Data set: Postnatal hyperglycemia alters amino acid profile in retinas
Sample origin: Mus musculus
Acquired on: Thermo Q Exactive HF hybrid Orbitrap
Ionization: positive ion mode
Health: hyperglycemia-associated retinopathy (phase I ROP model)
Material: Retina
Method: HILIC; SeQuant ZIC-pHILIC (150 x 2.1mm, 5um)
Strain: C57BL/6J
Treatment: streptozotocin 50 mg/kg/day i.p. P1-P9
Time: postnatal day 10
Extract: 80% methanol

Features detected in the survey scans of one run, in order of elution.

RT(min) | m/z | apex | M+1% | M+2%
25.35 | 251.0538 | 6.5e4 | - | -
25.35 | 179.8764 | 6.0e4 | - | -
25.35 | 838.6132 | 5.7e4 | - | -
25.35 | 362.8114 | 4.6e4 | - | -
25.37 | 94.9130 | 2.8e5 | - | -
25.37 | 96.9453 | 4.9e4 | - | -
25.37 | 153.9576 | 3.6e4 | - | -
25.39 | 318.7831 | 5.8e4 | - | -
25.39 | 578.6981 | 5.7e4 | - | -
25.39 | 81.9884 | 5.7e4 | - | -
25.39 | 642.6964 | 3.4e4 | - | -
25.42 | 316.7851 | 4.0e5 | - | -
25.42 | 234.8395 | 3.7e5 | - | -
25.42 | 538.7444 | 3.5e5 | 6 | 46
25.42 | 638.7008 | 3.2e5 | 9 | 51
25.42 | 298.8131 | 3.0e5 | - | -
25.42 | 414.7432 | 2.2e5 | - | -
25.42 | 370.7534 | 1.8e5 | - | -
25.42 | 676.6567 | 1.1e5 | - | -
25.42 | 576.7004 | 1.1e5 | - | -
25.42 | 738.6569 | 1.1e5 | - | -
25.42 | 416.7413 | 9.7e4 | - | -
25.42 | 678.6546 | 6.8e4 | - | -
25.42 | 740.6554 | 5.9e4 | - | -
25.42 | 178.9160 | 5.8e4 | - | -
25.42 | 178.8290 | 5.5e4 | - | -
25.42 | 380.7835 | 5.2e4 | - | -
25.42 | 514.6998 | 5.1e4 | - | -
25.42 | 840.6116 | 4.1e4 | - | -
25.42 | 778.6116 | 3.8e4 | - | -
25.42 | 236.8375 | 3.7e4 | - | -
25.42 | 516.6979 | 3.3e4 | - | -
25.44 | 243.9803 | 1.9e5 | - | -
25.44 | 372.7514 | 9.0e4 | - | -
25.44 | 422.8138 | 7.4e4 | - | -
25.44 | 452.6988 | 5.7e4 | - | -
25.44 | 280.8273 | 5.1e4 | - | -
25.44 | 375.2139 | 4.6e4 | - | -
25.44 | 342.8277 | 4.0e4 | - | -
25.44 | 876.5689 | 3.2e4 | - | -
25.46 | 176.8328 | 2.3e5 | - | -
25.46 | 98.9263 | 1.2e5 | - | -
25.48 | 94.9134 | 2.8e5 | - | -
25.48 | 94.9471 | 2.6e5 | - | -
25.48 | 176.9184 | 2.2e5 | - | -
25.48 | 250.8429 | 5.3e4 | - | -
25.48 | 178.9168 | 5.2e4 | - | -
25.48 | 178.8306 | 4.9e4 | - | -
25.48 | 96.9109 | 4.3e4 | - | -
25.50 | 176.8333 | 2.3e5 | - | -
25.52 | 94.9466 | 2.7e5 | - | -
25.52 | 776.6129 | 4.8e4 | - | -
25.54 | 176.9174 | 2.3e5 | - | -
25.54 | 232.0400 | 3.6e4 | - | -
25.54 | 177.0029 | 3.4e4 | - | -
25.56 | 194.8766 | 7.2e4 | - | -
25.58 | 176.9161 | 6.4e4 | - | -
25.76 | 176.8336 | 3.3e4 | - | -
25.78 | 660.6830 | 3.6e4 | 30 | 58
25.78 | 560.7269 | 3.1e4 | 26 | 51
25.90 | 606.7532 | 4.5e4 | - | -
25.92 | 382.7956 | 3.4e4 | - | -
25.92 | 338.8058 | 3.3e4 | - | -
25.94 | 282.8394 | 1.4e5 | - | -
25.94 | 344.8398 | 6.2e4 | - | -
25.94 | 444.7961 | 3.5e4 | - | -
25.99 | 234.8693 | 4.8e4 | - | -
26.01 | 200.8938 | 2.2e5 | - | -
26.01 | 322.8319 | 4.0e4 | - | -
26.04 | 266.8655 | 1.1e5 | - | -
26.06 | 328.8659 | 4.5e4 | - | -
26.10 | 306.8580 | 4.1e4 | - | -
26.13 | 300.8411 | 3.2e4 | - | -
26.15 | 184.9200 | 1.8e5 | - | -
26.15 | 178.9030 | 4.8e4 | - | -
26.27 | 250.8916 | 1.0e5 | - | -
26.27 | 218.8955 | 7.2e4 | - | -
26.29 | 290.8841 | 4.2e4 | - | -
26.29 | 284.8671 | 4.1e4 | - | -
26.31 | 312.8919 | 3.9e4 | - | -
26.31 | 209.0686 | 3.4e4 | - | -
